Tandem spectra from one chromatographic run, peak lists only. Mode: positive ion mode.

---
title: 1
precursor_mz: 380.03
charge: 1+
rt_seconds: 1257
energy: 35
mz: [311.92]
intensity: [100]

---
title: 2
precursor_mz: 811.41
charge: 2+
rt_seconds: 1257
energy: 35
mz: [666.05, 667.00, 679.81, 680.49, 722.34, 723.01, 727.75, 736.63, 737.43, 787.88, 788.56, 793.38, 794.02, 802.20, 994.42, 1065.46, 1066.61, 1164.53, 1165.56, 1166.44, 1221.52, 1222.67]
intensity: [11, 4, 26, 41, 5, 11, 3, 100, 22, 11, 15, 8, 7, 4, 5, 9, 4, 17, 14, 4, 8, 7]

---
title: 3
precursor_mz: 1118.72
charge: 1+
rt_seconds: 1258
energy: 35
mz: [609.28, 668.29, 830.58, 986.54, 1051.72, 1082.68]
intensity: [100, 51, 11, 30, 91, 72]

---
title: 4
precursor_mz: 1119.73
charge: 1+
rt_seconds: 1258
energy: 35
mz: [398.79, 649.29, 697.74, 888.27, 988.54, 1091.45]
intensity: [32, 37, 56, 51, 42, 100]

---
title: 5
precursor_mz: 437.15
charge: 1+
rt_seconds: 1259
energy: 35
mz: [179.18, 308.11]
intensity: [2, 100]

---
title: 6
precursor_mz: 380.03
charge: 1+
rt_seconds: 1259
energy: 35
mz: [311.95]
intensity: [100]

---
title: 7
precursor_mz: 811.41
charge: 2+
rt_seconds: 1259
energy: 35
mz: [666.16, 679.82, 680.52, 722.73, 723.54, 727.98, 736.66, 737.50, 788.19, 789.06, 793.23, 793.99, 801.75, 994.50, 995.59, 1065.49, 1066.50, 1164.53, 1165.51, 1166.58, 1221.61, 1222.60]
intensity: [10, 19, 32, 11, 3, 5, 100, 15, 15, 5, 5, 4, 4, 3, 2, 7, 5, 14, 9, 3, 5, 6]

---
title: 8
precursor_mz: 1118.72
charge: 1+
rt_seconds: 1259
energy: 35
mz: [448.26, 664.23, 768.46, 794.12, 957.52, 1036.76, 1045.92]
intensity: [100, 83, 27, 34, 20, 83, 93]

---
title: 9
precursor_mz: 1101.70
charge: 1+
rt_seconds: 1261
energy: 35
mz: [339.25, 372.25, 391.37, 485.29, 486.23, 504.31, 514.24, 598.35, 607.38, 632.29, 647.24, 665.23, 745.16, 834.05, 875.34, 891.46, 892.31, 970.40, 988.36, 1043.40, 1073.54, 1083.52]
intensity: [6, 3, 3, 17, 8, 6, 3, 3, 8, 4, 31, 100, 4, 3, 3, 8, 6, 7, 5, 22, 3, 34]

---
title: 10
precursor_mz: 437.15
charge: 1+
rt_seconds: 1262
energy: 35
mz: [130.21, 179.18, 308.08]
intensity: [1, 2, 100]

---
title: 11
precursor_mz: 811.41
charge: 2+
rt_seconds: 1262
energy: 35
mz: [666.12, 666.90, 680.10, 680.98, 722.63, 723.34, 727.63, 728.39, 736.68, 737.41, 738.06, 788.17, 788.96, 793.10, 794.03, 802.13, 1065.48, 1066.48, 1164.53, 1165.58, 1221.57, 1222.59]
intensity: [15, 4, 43, 11, 10, 7, 5, 4, 100, 22, 4, 17, 4, 6, 6, 5, 7, 5, 14, 15, 5, 6]

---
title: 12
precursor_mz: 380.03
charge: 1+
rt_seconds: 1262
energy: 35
mz: [311.90]
intensity: [100]

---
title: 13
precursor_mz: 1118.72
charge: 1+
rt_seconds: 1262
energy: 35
mz: [487.63, 668.52, 689.24, 830.28, 859.38, 901.01, 921.41, 922.85, 1020.72, 1081.99, 1086.95]
intensity: [25, 23, 42, 42, 47, 15, 80, 99, 49, 8, 100]

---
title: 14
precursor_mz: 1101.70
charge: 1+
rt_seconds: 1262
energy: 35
mz: [339.32, 357.27, 372.18, 391.27, 485.29, 486.28, 504.28, 514.24, 598.33, 607.36, 619.37, 632.29, 647.42, 665.31, 745.30, 891.44, 892.40, 970.62, 988.50, 1043.42, 1073.54, 1083.68]
intensity: [4, 3, 2, 2, 24, 8, 5, 3, 3, 7, 2, 3, 24, 100, 2, 9, 6, 5, 4, 21, 5, 27]

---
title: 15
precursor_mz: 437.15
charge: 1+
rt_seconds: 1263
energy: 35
mz: [130.17, 179.18, 308.03]
intensity: [1, 2, 100]

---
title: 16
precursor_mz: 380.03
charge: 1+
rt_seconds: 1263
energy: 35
mz: [311.94]
intensity: [100]

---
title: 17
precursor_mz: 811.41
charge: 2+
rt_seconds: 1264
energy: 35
mz: [666.13, 667.00, 680.18, 680.96, 722.74, 727.71, 728.39, 736.71, 737.48, 787.92, 788.54, 793.21, 793.83, 801.94, 994.42, 1065.55, 1066.50, 1164.53, 1165.56, 1166.51, 1221.66, 1222.59]
intensity: [12, 4, 46, 13, 11, 4, 4, 100, 27, 5, 16, 4, 5, 6, 4, 7, 5, 12, 12, 6, 6, 7]

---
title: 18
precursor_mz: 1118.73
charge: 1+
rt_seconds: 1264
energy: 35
mz: [951.23, 956.62]
intensity: [100, 52]

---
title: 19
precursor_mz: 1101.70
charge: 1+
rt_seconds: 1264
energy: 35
mz: [339.15, 357.25, 391.32, 485.28, 486.30, 504.22, 514.14, 536.33, 598.46, 607.36, 619.35, 632.26, 647.41, 665.25, 745.43, 891.38, 892.41, 970.42, 988.47, 1043.50, 1073.58, 1083.64]
intensity: [6, 2, 3, 18, 9, 5, 2, 3, 3, 9, 3, 4, 27, 100, 4, 7, 7, 4, 2, 15, 4, 29]

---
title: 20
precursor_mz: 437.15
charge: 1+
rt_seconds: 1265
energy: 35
mz: [129.99, 179.16, 308.08]
intensity: [1, 2, 100]

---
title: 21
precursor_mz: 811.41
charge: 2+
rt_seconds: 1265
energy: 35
mz: [666.11, 680.10, 681.08, 722.65, 723.45, 727.78, 736.31, 737.03, 737.89, 787.80, 788.55, 793.16, 794.03, 801.83, 994.41, 1065.46, 1066.44, 1164.54, 1165.54, 1166.62, 1221.58, 1222.71]
intensity: [16, 76, 13, 20, 5, 9, 77, 100, 7, 14, 21, 11, 5, 6, 7, 9, 6, 25, 15, 6, 8, 7]

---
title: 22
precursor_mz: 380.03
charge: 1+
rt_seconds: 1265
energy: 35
mz: [311.96]
intensity: [100]

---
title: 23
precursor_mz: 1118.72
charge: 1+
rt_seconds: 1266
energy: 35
mz: [648.48, 680.61, 893.75, 894.45, 896.25, 920.40]
intensity: [10, 34, 36, 54, 13, 100]

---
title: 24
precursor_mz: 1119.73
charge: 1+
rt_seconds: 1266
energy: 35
mz: [520.03, 544.77, 692.11, 774.58, 784.68, 797.37, 815.50, 958.24, 1086.53, 1101.09]
intensity: [27, 27, 29, 34, 100, 14, 15, 16, 41, 15]

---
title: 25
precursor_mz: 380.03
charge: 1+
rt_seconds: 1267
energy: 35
mz: [311.92]
intensity: [100]

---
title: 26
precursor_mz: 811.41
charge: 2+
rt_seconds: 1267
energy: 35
mz: [665.74, 666.46, 680.07, 680.96, 722.72, 723.56, 728.24, 736.64, 737.47, 788.27, 789.02, 793.40, 802.07, 994.49, 995.52, 1065.51, 1066.57, 1164.58, 1165.59, 1166.72, 1221.55, 1222.61]
intensity: [7, 10, 57, 16, 17, 3, 6, 100, 25, 26, 6, 9, 4, 4, 4, 6, 7, 14, 17, 4, 7, 5]

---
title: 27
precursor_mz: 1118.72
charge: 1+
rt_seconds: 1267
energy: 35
mz: [488.38, 618.51, 661.61, 892.44, 893.39, 894.37, 932.39, 1076.52]
intensity: [30, 13, 25, 100, 60, 52, 33, 37]

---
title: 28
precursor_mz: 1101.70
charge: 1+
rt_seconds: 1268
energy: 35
mz: [339.20, 391.30, 485.29, 486.16, 504.20, 514.35, 536.30, 598.37, 607.23, 619.35, 632.43, 647.31, 665.30, 745.39, 834.46, 891.43, 892.36, 970.51, 988.42, 1043.33, 1073.58, 1083.68]
intensity: [6, 4, 21, 9, 5, 4, 3, 3, 11, 3, 5, 31, 100, 3, 3, 7, 9, 4, 3, 20, 3, 25]

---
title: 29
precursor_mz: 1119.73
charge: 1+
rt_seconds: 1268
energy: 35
mz: [455.39, 846.21, 990.50, 995.55, 1009.30, 1087.38]
intensity: [23, 11, 8, 33, 52, 100]

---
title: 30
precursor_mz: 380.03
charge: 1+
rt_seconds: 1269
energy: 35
mz: [311.88]
intensity: [100]

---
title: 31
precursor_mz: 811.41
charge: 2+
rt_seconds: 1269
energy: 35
mz: [665.84, 666.63, 680.11, 681.02, 722.37, 723.08, 727.76, 736.61, 737.47, 788.11, 788.86, 793.30, 794.25, 801.69, 995.53, 1065.55, 1066.53, 1164.54, 1165.55, 1166.67, 1221.59, 1222.61]
intensity: [9, 8, 54, 8, 4, 11, 5, 100, 23, 21, 5, 7, 4, 4, 3, 8, 4, 18, 12, 4, 8, 6]

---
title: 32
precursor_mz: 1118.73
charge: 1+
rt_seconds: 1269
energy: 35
mz: [486.92, 497.08, 564.45, 666.58, 838.57, 839.23, 891.99, 892.82, 893.96, 894.63, 900.24, 926.57, 952.65]
intensity: [16, 68, 22, 16, 47, 28, 56, 99, 71, 13, 17, 100, 25]

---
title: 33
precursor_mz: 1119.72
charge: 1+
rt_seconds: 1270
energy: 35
mz: [613.41, 751.42, 784.55, 828.34, 841.61, 894.22, 894.99, 909.75, 1032.40, 1085.57]
intensity: [30, 46, 83, 27, 30, 39, 27, 100, 30, 60]

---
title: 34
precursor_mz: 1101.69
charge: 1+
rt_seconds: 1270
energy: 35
mz: [339.18, 372.24, 391.36, 485.23, 486.27, 504.34, 514.26, 598.36, 607.24, 632.32, 647.34, 665.23, 745.32, 834.34, 873.40, 891.37, 892.30, 970.46, 988.46, 1043.42, 1073.43, 1083.66]
intensity: [5, 2, 5, 17, 8, 5, 4, 4, 9, 4, 32, 100, 3, 3, 2, 7, 6, 5, 4, 17, 3, 24]

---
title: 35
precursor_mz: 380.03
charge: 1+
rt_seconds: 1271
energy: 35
mz: [311.90]
intensity: [100]

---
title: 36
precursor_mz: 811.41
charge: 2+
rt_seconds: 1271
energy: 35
mz: [308.20, 665.79, 666.53, 680.14, 680.98, 722.77, 723.64, 728.18, 736.67, 737.47, 788.20, 788.92, 793.50, 801.69, 994.54, 1065.53, 1066.59, 1164.58, 1165.62, 1166.58, 1221.55, 1222.50]
intensity: [3, 5, 10, 45, 10, 11, 3, 4, 100, 23, 20, 5, 8, 3, 3, 6, 6, 13, 10, 3, 6, 6]

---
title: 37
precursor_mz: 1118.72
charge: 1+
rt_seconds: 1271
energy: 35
mz: [447.77, 453.20, 479.30, 500.61, 709.51, 883.08, 891.46, 892.58, 894.35, 907.79, 962.02]
intensity: [41, 19, 24, 32, 52, 100, 20, 56, 57, 65, 87]

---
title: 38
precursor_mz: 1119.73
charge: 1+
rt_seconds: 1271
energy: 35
mz: [578.03, 600.72, 784.61, 933.73, 1055.40, 1092.17, 1093.23, 1101.70]
intensity: [39, 24, 46, 51, 38, 100, 50, 24]

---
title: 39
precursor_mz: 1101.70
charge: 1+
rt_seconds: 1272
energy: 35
mz: [339.31, 357.25, 372.27, 391.32, 485.35, 486.35, 504.35, 514.37, 598.37, 607.34, 632.32, 647.35, 665.29, 745.35, 875.48, 891.33, 892.23, 970.42, 988.53, 1043.51, 1073.61, 1083.53]
intensity: [5, 2, 2, 3, 17, 8, 5, 2, 2, 9, 3, 26, 100, 2, 2, 6, 6, 5, 5, 17, 3, 30]

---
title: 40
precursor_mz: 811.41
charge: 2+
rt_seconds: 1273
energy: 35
mz: [666.23, 667.06, 680.18, 680.90, 722.84, 728.18, 736.76, 737.47, 788.29, 788.90, 793.42, 794.07, 994.48, 995.50, 1065.44, 1066.55, 1164.50, 1165.54, 1166.57, 1221.57, 1222.58, 1223.56]
intensity: [13, 5, 52, 11, 15, 6, 100, 36, 14, 5, 3, 7, 3, 4, 4, 7, 12, 18, 6, 3, 8, 4]

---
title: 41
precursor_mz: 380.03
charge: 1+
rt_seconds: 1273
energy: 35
mz: [311.38, 312.04]
intensity: [8, 100]

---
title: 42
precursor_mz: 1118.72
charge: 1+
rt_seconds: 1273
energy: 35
mz: [525.30, 926.42, 1086.83]
intensity: [19, 40, 100]

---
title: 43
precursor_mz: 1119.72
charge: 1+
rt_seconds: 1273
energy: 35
mz: [741.36, 793.55, 894.23, 926.68, 1004.37, 1091.53, 1103.67]
intensity: [48, 90, 79, 100, 17, 20, 24]

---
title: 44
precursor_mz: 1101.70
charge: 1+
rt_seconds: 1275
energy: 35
mz: [339.30, 372.23, 391.32, 485.30, 486.23, 504.25, 514.22, 536.23, 607.29, 632.21, 647.34, 665.27, 745.37, 834.30, 859.33, 891.37, 892.52, 970.34, 988.49, 1043.46, 1073.35, 1083.68]
intensity: [4, 4, 3, 19, 8, 3, 4, 2, 10, 4, 28, 100, 3, 3, 3, 10, 6, 4, 5, 19, 4, 28]

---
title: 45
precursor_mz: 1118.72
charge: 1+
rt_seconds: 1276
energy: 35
mz: [329.21, 811.12, 869.41, 1026.16, 1032.28, 1101.57]
intensity: [100, 67, 57, 26, 19, 42]

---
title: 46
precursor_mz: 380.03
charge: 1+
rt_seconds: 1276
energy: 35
mz: [311.93]
intensity: [100]

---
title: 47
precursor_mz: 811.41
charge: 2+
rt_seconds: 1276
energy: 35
mz: [666.08, 667.09, 679.84, 680.49, 681.44, 722.66, 723.55, 727.64, 736.63, 737.51, 788.15, 788.86, 793.61, 801.76, 994.47, 1065.49, 1066.51, 1164.53, 1165.61, 1166.70, 1221.58, 1222.63]
intensity: [11, 3, 23, 30, 3, 12, 3, 3, 100, 18, 20, 3, 9, 5, 3, 6, 5, 16, 10, 3, 7, 4]

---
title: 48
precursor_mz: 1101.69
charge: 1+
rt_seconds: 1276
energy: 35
mz: [339.21, 391.23, 485.25, 486.22, 504.16, 514.32, 598.54, 607.37, 619.34, 632.35, 637.40, 647.25, 665.21, 745.38, 859.57, 891.38, 892.36, 970.56, 988.55, 1043.38, 1073.47, 1083.52]
intensity: [4, 3, 12, 6, 3, 3, 2, 9, 3, 3, 2, 30, 100, 4, 2, 5, 5, 4, 4, 19, 4, 28]

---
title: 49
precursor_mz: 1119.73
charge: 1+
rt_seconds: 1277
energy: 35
mz: [731.63, 895.58, 910.36, 937.81, 1045.71, 1075.43, 1091.63, 1101.39]
intensity: [17, 30, 48, 100, 21, 25, 28, 46]

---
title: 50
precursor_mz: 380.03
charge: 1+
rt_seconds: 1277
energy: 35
mz: [311.91]
intensity: [100]

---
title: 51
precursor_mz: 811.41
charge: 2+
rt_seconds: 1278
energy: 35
mz: [308.23, 666.15, 679.85, 680.55, 722.76, 723.57, 727.86, 736.71, 737.53, 787.78, 788.59, 793.23, 794.08, 994.50, 995.50, 1065.44, 1066.53, 1164.54, 1165.55, 1166.59, 1221.52, 1222.56]
intensity: [3, 12, 21, 46, 12, 3, 4, 100, 17, 6, 16, 7, 5, 4, 4, 7, 5, 15, 14, 6, 6, 6]

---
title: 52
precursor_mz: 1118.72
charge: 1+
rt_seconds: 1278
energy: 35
mz: [437.50, 638.14, 638.81, 741.61, 747.54, 762.13, 782.03, 912.31, 948.15, 961.73, 1003.91, 1007.42, 1012.63, 1099.46, 1104.46, 1105.66, 1106.30]
intensity: [23, 4, 6, 21, 3, 22, 12, 20, 14, 13, 73, 26, 29, 10, 26, 11, 100]

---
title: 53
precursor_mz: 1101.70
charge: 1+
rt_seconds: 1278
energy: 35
mz: [339.27, 372.26, 391.22, 485.28, 486.20, 504.30, 514.22, 598.37, 607.36, 632.36, 637.39, 647.32, 665.19, 745.34, 834.26, 891.41, 892.39, 970.49, 988.59, 1043.42, 1073.43, 1083.67]
intensity: [6, 2, 3, 17, 7, 4, 2, 2, 10, 3, 2, 29, 100, 3, 2, 8, 5, 4, 5, 16, 2, 22]

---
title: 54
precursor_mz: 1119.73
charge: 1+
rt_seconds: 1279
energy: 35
mz: [380.12, 639.61, 764.49, 843.04, 891.42, 927.97, 998.36, 1055.84]
intensity: [27, 25, 34, 100, 23, 83, 42, 83]

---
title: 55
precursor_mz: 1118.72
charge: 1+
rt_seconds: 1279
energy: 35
mz: [393.22, 665.88, 760.36, 762.29, 806.03, 823.74, 889.08, 1024.98, 1096.09, 1100.14, 1101.05]
intensity: [13, 82, 15, 100, 30, 63, 99, 7, 74, 15, 28]

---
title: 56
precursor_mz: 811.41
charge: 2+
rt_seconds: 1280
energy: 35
mz: [308.22, 666.14, 667.10, 680.15, 681.01, 722.73, 723.48, 728.21, 736.71, 737.48, 787.92, 788.54, 793.31, 794.22, 801.99, 1065.43, 1066.54, 1164.55, 1165.56, 1166.58, 1221.63, 1222.59]
intensity: [4, 15, 3, 53, 13, 13, 4, 8, 100, 27, 6, 19, 8, 6, 4, 7, 5, 17, 17, 5, 6, 7]

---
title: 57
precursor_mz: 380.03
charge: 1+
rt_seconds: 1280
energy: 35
mz: [311.91]
intensity: [100]

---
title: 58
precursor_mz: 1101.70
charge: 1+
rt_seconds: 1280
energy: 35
mz: [339.25, 357.32, 372.27, 391.36, 485.28, 486.35, 504.17, 536.43, 598.33, 607.40, 632.33, 647.37, 665.29, 745.45, 834.39, 859.20, 891.43, 892.31, 970.49, 988.38, 1043.41, 1083.52]
intensity: [6, 2, 3, 2, 18, 6, 6, 2, 3, 7, 3, 27, 100, 3, 2, 2, 7, 7, 6, 7, 18, 32]

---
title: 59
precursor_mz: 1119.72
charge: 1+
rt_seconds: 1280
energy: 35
mz: [323.29, 538.48, 668.44, 732.46, 762.22, 762.98, 957.50, 1065.21, 1094.23]
intensity: [52, 13, 15, 8, 15, 54, 19, 98, 100]

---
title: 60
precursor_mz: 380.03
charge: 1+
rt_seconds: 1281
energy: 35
mz: [311.92]
intensity: [100]

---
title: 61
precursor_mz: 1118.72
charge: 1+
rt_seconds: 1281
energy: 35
mz: [413.12, 537.87, 648.32, 747.38, 761.16, 762.29, 794.21, 822.23, 911.98, 931.18, 948.17, 1008.87, 1067.16, 1067.81, 1079.30]
intensity: [16, 34, 10, 73, 36, 45, 27, 100, 69, 67, 25, 24, 40, 20, 41]

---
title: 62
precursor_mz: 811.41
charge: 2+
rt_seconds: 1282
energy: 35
mz: [308.29, 666.09, 680.17, 681.08, 722.68, 723.59, 736.30, 737.01, 738.04, 788.15, 788.98, 793.21, 794.21, 801.85, 994.38, 1065.56, 1066.53, 1164.58, 1165.61, 1166.49, 1221.53, 1222.49]
intensity: [4, 14, 65, 12, 15, 5, 55, 100, 6, 25, 8, 4, 7, 6, 5, 8, 6, 18, 19, 5, 9, 8]

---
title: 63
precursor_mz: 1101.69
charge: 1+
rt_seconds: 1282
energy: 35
mz: [339.32, 372.28, 391.25, 485.38, 486.36, 504.32, 536.24, 598.37, 607.33, 632.21, 647.32, 665.21, 744.97, 834.21, 891.47, 892.38, 922.48, 970.42, 988.27, 1043.53, 1073.56, 1083.60]
intensity: [7, 3, 3, 17, 10, 3, 3, 3, 10, 4, 24, 100, 2, 3, 5, 6, 2, 5, 2, 16, 2, 31]

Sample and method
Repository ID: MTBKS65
